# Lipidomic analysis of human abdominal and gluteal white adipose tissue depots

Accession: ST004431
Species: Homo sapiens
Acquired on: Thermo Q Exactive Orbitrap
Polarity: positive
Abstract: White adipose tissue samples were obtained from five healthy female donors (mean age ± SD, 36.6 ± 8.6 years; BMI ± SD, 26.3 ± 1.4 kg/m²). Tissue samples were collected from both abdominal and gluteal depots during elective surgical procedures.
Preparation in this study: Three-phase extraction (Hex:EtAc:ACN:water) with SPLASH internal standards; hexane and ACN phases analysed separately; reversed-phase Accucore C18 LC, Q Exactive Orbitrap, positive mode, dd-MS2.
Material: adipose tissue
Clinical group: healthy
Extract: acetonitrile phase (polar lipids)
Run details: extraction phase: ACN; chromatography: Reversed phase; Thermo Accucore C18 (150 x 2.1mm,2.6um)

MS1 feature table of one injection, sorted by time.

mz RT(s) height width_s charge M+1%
894.8115 1205 4.7e4 13 - -
303.1587 1205 4.4e4 21 - -
307.1904 1205 4.3e4 27 - -
886.7884 1208 1.2e5 24 1 68
855.6862 1208 7.9e4 21 - -
479.1074 1208 5.8e4 48 - -
255.9785 1208 5.7e4 45 - -
470.3336 1208 4.4e4 21 - -
834.7563 1211 4.5e5 37 1 59
839.7121 1211 3.5e5 37 1 60
582.8636 1211 6.0e4 24 - -
270.3161 1211 5.2e4 27 - -
522.3859 1213 6.2e4 160 - -
400.8285 1213 5.0e4 43 - -
282.2797 1213 4.8e4 35 - -
813.6953 1216 4.7e5 45 1 58
860.7718 1216 3.5e5 21 1 64
408.2306 1216 5.0e4 53 - -
761.2220 1216 4.8e4 16 - -
808.7404 1218 4.9e5 43 1 57
737.5561 1218 4.4e5 16 1 46
865.7271 1218 2.7e5 19 1 58
732.6009 1218 2.3e5 16 1 47
335.2211 1218 4.9e4 37 - -
483.3425 1218 4.2e4 24 - -
553.4610 1221 6.7e4 51 - -
436.8583 1221 5.5e4 32 - -
688.5229 1221 4.7e4 19 - -
929.7588 1224 2.0e5 21 1 61
924.8031 1224 1.8e5 21 1 80
411.1199 1224 7.8e4 788 - -
269.1752 1226 4.9e4 69 - -
782.7247 1229 3.7e5 19 1 56
788.6827 1229 1.8e5 16 - -
829.6699 1229 6.5e4 24 - -
575.1263 1229 4.4e4 51 - -
637.4696 1232 5.6e4 40 - -
358.8547 1232 5.1e4 24 - -
818.7826 1234 6.3e4 27 - -
752.7916 1234 5.3e4 21 - -
585.4783 1234 5.1e4 16 - -
648.4640 1237 5.8e4 286 - -
928.8340 1240 3.1e5 16 1 60
816.5704 1240 7.0e4 38 - -
356.3893 1240 5.9e4 528 - -
255.1960 1240 5.4e4 96 - -
528.9133 1240 5.1e4 32 - -
300.2175 1240 4.8e4 24 - -
474.3801 1242 7.0e4 963 - -
271.1895 1242 6.3e4 348 - -
582.8638 1242 6.3e4 13 - -
298.2462 1242 6.2e4 75 - -
698.5944 1242 4.9e4 19 - -
312.2533 1242 4.9e4 27 - -
425.1354 1245 1.5e5 923 - -
270.2148 1245 6.1e4 549 - -
372.1668 1245 5.7e4 64 - -
896.7980 1248 8.4e4 139 - -
654.5688 1248 6.7e4 609 - -
879.8141 1248 6.7e4 19 - -
476.3311 1248 5.3e4 105 - -
672.5268 1248 5.2e4 88 - -
532.8829 1248 4.9e4 45 - -
903.8181 1250 4.9e5 24 1 35
926.8175 1250 1.9e5 21 1 58
947.7300 1250 1.6e5 21 1 61
931.7736 1250 1.4e5 21 1 62
601.5238 1250 7.2e4 94 - -
593.5994 1250 6.3e4 59 - -
531.4093 1250 6.2e4 546 - -
337.2164 1250 5.1e4 59 - -
786.6017 1250 4.8e4 19 - -
274.8819 1250 4.5e4 24 - -
769.5278 1253 2.6e5 16 1 48
764.5730 1253 1.6e5 16 - -
493.1232 1253 1.1e5 854 - -
584.5260 1253 5.9e4 59 - -
396.9078 1253 5.6e4 45 - -
261.0929 1253 5.1e4 38 - -
730.5853 1256 5.0e5 16 1 48
713.5580 1256 2.0e5 16 1 56
751.5140 1256 1.1e5 11 - -
699.5976 1256 6.1e4 51 - -
432.3328 1256 5.9e4 72 - -
964.7856 1256 5.8e4 67 - -
371.1634 1261 2.5e5 1027 - -
714.4709 1261 6.6e4 46 - -
575.1267 1261 4.9e4 24 - -
516.3919 1261 4.9e4 22 - -
888.8033 1264 3.2e5 16 1 61
893.7587 1264 2.4e5 19 1 53
817.6700 1264 1.5e5 14 1 65
341.2329 1264 5.7e4 118 - -
270.3161 1264 5.4e4 29 - -
643.8360 1264 4.9e4 19 - -
391.3417 1264 4.4e4 22 - -
637.4694 1267 5.4e4 22 - -
536.8038 1270 4.8e4 30 - -
390.3226 1272 4.5e4 19 - -
867.7435 1275 5.6e5 16 1 61
